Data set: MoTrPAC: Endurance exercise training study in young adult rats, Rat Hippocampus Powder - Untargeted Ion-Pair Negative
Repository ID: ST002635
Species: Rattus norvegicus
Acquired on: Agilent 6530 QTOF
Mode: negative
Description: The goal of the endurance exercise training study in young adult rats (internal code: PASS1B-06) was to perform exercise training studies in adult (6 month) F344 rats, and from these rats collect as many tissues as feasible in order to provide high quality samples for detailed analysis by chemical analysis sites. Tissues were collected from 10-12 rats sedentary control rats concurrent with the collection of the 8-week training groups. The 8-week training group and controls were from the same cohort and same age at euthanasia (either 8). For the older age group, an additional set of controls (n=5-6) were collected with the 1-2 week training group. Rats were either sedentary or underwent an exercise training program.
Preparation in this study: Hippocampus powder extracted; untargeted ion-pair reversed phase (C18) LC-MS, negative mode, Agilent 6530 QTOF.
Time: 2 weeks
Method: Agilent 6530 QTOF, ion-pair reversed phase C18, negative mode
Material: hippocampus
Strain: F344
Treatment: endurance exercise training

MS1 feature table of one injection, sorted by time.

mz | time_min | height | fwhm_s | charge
511.227 | 7.69 | 1.4e3 | 9 | -
558.072 | 7.69 | 1.3e3 | 7 | -
340.993 | 7.69 | 1.1e3 | 18 | -
325.015 | 7.70 | 4.8e3 | 8 | -
130.945 | 7.70 | 4.8e3 | 28 | -
482.082 | 7.70 | 4.5e3 | 6 | 1
704.119 | 7.70 | 4.3e3 | 6 | 1
607.024 | 7.70 | 3.1e3 | 7 | -
498.053 | 7.70 | 2.3e3 | 6 | -
476.067 | 7.70 | 2.1e3 | 7 | -
463.075 | 7.70 | 1.5e3 | 7 | -
564.084 | 7.70 | 1.5e3 | 7 | -
676.076 | 7.70 | 1.3e3 | 8 | -
480.982 | 7.70 | 1.2e3 | 10 | -
629.053 | 7.70 | 1.1e3 | 4 | -
748.083 | 7.70 | 1.1e3 | 5 | -
580.053 | 7.70 | 1.0e3 | 9 | -
494.199 | 7.70 | 1.0e3 | 6 | -
682.133 | 7.72 | 3.3e3 | 7 | -
445.011 | 7.72 | 2.8e3 | 11 | -
682.090 | 7.72 | 2.8e3 | 7 | -
303.033 | 7.72 | 1.8e3 | 8 | -
942.121 | 7.72 | 1.6e3 | 7 | -
986.128 | 7.72 | 1.6e3 | 7 | -
578.196 | 7.72 | 1.2e3 | 10 | -
555.032 | 7.72 | 1.2e3 | 11 | -
454.175 | 7.72 | 1.1e3 | 20 | -
234.976 | 7.72 | 1.1e3 | 18 | -
629.002 | 7.72 | 1.1e3 | 7 | -
407.019 | 7.72 | 1.1e3 | 9 | -
485.059 | 7.72 | 1.1e3 | 5 | -
566.093 | 7.72 | 1.0e3 | 7 | -
660.109 | 7.74 | 4.1e3 | 9 | 1
520.996 | 7.74 | 2.8e3 | 9 | -
527.012 | 7.74 | 2.4e3 | 9 | -
489.038 | 7.74 | 2.4e3 | 23 | -
920.137 | 7.74 | 2.1e3 | 7 | -
602.999 | 7.74 | 1.8e3 | 14 | -
563.058 | 7.74 | 1.7e3 | 7 | -
496.193 | 7.74 | 1.5e3 | 10 | -
609.020 | 7.74 | 1.3e3 | 8 | -
889.038 | 7.74 | 1.2e3 | 6 | -
358.946 | 7.74 | 1.2e3 | 11 | -
867.060 | 7.74 | 1.2e3 | 11 | -
296.184 | 7.74 | 1.1e3 | 17 | -
541.034 | 7.75 | 4.2e3 | 7 | -
363.008 | 7.75 | 3.5e3 | 9 | -
438.994 | 7.75 | 3.5e3 | 8 | -
585.044 | 7.75 | 3.0e3 | 8 | -
563.014 | 7.75 | 2.1e3 | 5 | -
823.044 | 7.75 | 1.6e3 | 8 | -
660.985 | 7.75 | 1.4e3 | 7 | -
356.992 | 7.75 | 1.1e3 | 10 | -
429.020 | 7.77 | 3.1e3 | 9 | -
423.027 | 7.77 | 1.9e3 | 18 | -
801.061 | 7.77 | 1.8e3 | 9 | -
467.052 | 7.77 | 1.3e3 | 14 | -
565.004 | 7.77 | 1.0e3 | 7 | -
494.963 | 7.77 | 1.0e3 | 5 | -
548.096 | 7.79 | 2.2e3 | 6 | -
570.077 | 7.79 | 1.5e3 | 7 | -
639.005 | 7.79 | 1.2e3 | 7 | -
733.013 | 7.79 | 1.1e3 | 5 | -
451.003 | 7.80 | 3.5e3 | 8 | -
711.030 | 7.80 | 1.4e3 | 5 | -
168.990 | 7.80 | 1.4e3 | 11 | -
268.916 | 7.84 | 2.1e3 | 13 | -
775.039 | 7.84 | 2.0e3 | 7 | -
702.136 | 7.85 | 2.0e3 | 7 | 1
865.071 | 7.85 | 1.8e3 | 6 | -
627.021 | 7.85 | 1.6e3 | 7 | -
887.050 | 7.85 | 1.4e3 | 8 | -
724.118 | 7.85 | 1.2e3 | 7 | -
967.019 | 7.85 | 1.2e3 | 6 | -
767.024 | 7.87 | 2.7e3 | 7 | 1
511.035 | 7.87 | 2.3e3 | 7 | -
1031.027 | 7.87 | 2.2e3 | 8 | -
690.019 | 7.87 | 2.0e3 | 5 | -
797.020 | 7.87 | 1.7e3 | 7 | -
471.039 | 7.87 | 1.6e3 | 5 | -
1189.105 | 7.87 | 1.3e3 | 5 | -
1121.050 | 7.87 | 1.3e3 | 7 | 1
536.990 | 7.87 | 1.2e3 | 7 | -
442.986 | 7.87 | 1.2e3 | 6 | -
861.026 | 7.89 | 4.6e3 | 7 | 1
405.032 | 7.89 | 3.4e3 | 7 | -
449.057 | 7.89 | 3.4e3 | 8 | -
427.014 | 7.89 | 3.3e3 | 8 | 1
503.001 | 7.89 | 2.9e3 | 8 | 1
706.992 | 7.89 | 2.6e3 | 8 | -
1185.056 | 7.89 | 2.2e3 | 6 | 1
553.047 | 7.89 | 2.0e3 | 6 | -
481.018 | 7.89 | 1.9e3 | 7 | -
1036.037 | 7.89 | 1.5e3 | 7 | 1
302.003 | 7.89 | 1.4e3 | 6 | -
606.984 | 7.89 | 1.4e3 | 7 | -
1164.078 | 7.89 | 1.4e3 | 4 | -
1116.006 | 7.89 | 1.3e3 | 6 | -
745.032 | 7.89 | 1.2e3 | 7 | -
1143.033 | 7.89 | 1.1e3 | 6 | -
